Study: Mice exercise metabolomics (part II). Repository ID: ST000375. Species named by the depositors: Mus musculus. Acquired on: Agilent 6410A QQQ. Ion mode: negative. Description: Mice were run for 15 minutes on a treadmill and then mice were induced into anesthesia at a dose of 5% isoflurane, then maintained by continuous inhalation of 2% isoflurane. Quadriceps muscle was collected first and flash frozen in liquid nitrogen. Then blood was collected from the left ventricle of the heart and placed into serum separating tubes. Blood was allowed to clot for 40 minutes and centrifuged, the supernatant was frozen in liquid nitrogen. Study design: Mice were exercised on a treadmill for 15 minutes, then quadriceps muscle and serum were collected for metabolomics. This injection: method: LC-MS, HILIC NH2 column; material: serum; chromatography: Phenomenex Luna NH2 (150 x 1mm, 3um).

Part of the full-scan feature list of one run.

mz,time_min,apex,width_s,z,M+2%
325.024,30.56,2.3e3,36,-,-
329.098,30.58,1.1e3,79,-,-
326.034,30.58,1.1e3,10,-,-
211.936,30.58,7.7e2,41,-,-
143.112,30.59,2.0e3,69,-,-
272.888,30.59,1.6e3,38,1,-
209.936,30.59,1.6e3,16,-,-
487.289,30.59,8.9e2,10,-,-
241.221,30.61,1.0e3,79,-,-
253.021,30.61,8.8e2,4,-,-
329.093,30.64,1.3e3,6,-,-
345.093,30.66,1.2e3,19,-,-
129.095,30.66,1.1e3,116,-,-
326.030,30.68,1.2e3,18,-,-
214.917,30.69,1.0e3,33,-,-
327.023,30.71,1.1e3,25,-,-
121.032,30.73,1.0e3,41,-,-
275.112,30.73,9.3e2,32,-,-
257.931,30.73,9.0e2,15,-,-
274.056,30.74,2.0e3,36,-,-
806.991,30.74,9.9e2,146,-,-
174.959,30.76,1.3e3,144,-,-
253.020,30.76,9.9e2,7,-,-
233.047,30.76,8.9e2,12,-,-
316.067,30.76,8.4e2,58,-,-
250.044,30.78,9.9e2,13,-,-
341.036,30.78,9.3e2,43,-,-
261.131,30.78,9.1e2,9,-,-
199.807,30.78,7.6e2,21,-,-
174.062,30.79,9.5e2,24,-,-
136.894,30.79,7.8e2,41,-,-
396.872,30.79,7.7e2,7,-,-
332.918,30.81,1.1e3,29,-,-
285.051,30.81,9.4e2,9,-,-
287.915,30.83,1.5e3,97,-,-
265.154,30.83,1.1e3,38,-,-
235.188,30.83,1.0e3,11,-,-
331.109,30.83,1.0e3,20,-,-
171.142,30.84,2.1e3,162,-,-
248.048,30.84,2.0e3,94,-,-
195.908,30.84,8.3e2,16,-,-
225.081,30.86,8.9e2,21,-,-
209.071,30.88,1.6e3,39,-,-
271.164,30.89,8.2e2,5,-,-
263.059,30.91,1.7e3,27,-,-
336.901,30.93,1.8e3,56,-,-
198.957,30.93,7.6e2,11,-,-
180.993,30.94,9.0e2,22,-,-
326.034,30.94,8.7e2,10,-,-
274.884,30.94,7.6e2,6,-,-
339.038,30.96,1.6e3,84,-,-
330.086,30.96,1.1e3,31,-,-
388.136,30.96,7.8e2,84,-,-
199.810,30.98,7.8e2,31,-,-
174.064,30.98,7.6e2,31,-,-
256.240,31.01,1.5e3,62,-,-
196.908,31.01,9.9e2,79,-,-
310.904,31.01,9.3e2,13,-,-
234.006,31.01,8.3e2,15,-,-
289.912,31.01,7.5e2,22,-,-
209.938,31.03,1.7e3,33,-,-
314.910,31.03,1.0e3,83,-,-
192.073,31.03,7.8e2,20,-,-
366.887,31.03,7.7e2,16,-,-
341.034,31.04,7.7e2,11,-,-
233.002,31.06,1.4e3,8,-,-
327.027,31.06,1.0e3,9,-,-
316.066,31.06,8.2e2,18,-,-
195.039,31.08,8.3e2,11,-,-
209.072,31.09,1.5e3,11,-,-
327.021,31.09,1.0e3,12,-,-
250.045,31.09,7.7e2,14,-,-
345.091,31.11,1.2e3,7,-,-
329.100,31.11,9.5e2,7,-,-
195.036,31.11,8.6e2,11,-,-
255.827,31.11,8.1e2,7,-,-
253.020,31.11,8.0e2,22,-,-
311.916,31.13,7.5e2,20,-,-
331.099,31.13,7.4e2,9,-,-
292.895,31.14,1.2e3,67,-,-
265.150,31.14,1.2e3,11,-,-
230.991,31.14,1.0e3,49,-,-
332.922,31.14,8.9e2,24,-,-
286.106,31.14,8.1e2,25,-,-
197.811,31.16,2.1e3,149,-,-
271.089,31.16,1.1e3,93,-,-
326.032,31.18,1.3e3,42,-,-
235.183,31.18,1.2e3,12,-,-
257.928,31.18,9.7e2,18,-,-
233.927,31.19,1.9e3,6,-,-
257.825,31.21,9.4e2,56,-,-
199.173,31.23,1.5e3,189,-,-
233.000,31.24,1.2e3,8,-,-
214.919,31.24,1.0e3,35,-,-
331.106,31.24,7.4e2,18,-,-
880.023,31.26,9.2e2,189,-,-
211.072,31.26,8.5e2,11,-,-
274.059,31.29,1.5e3,13,-,-
330.981,31.29,1.0e3,7,-,-
312.914,31.31,1.7e3,16,-,-
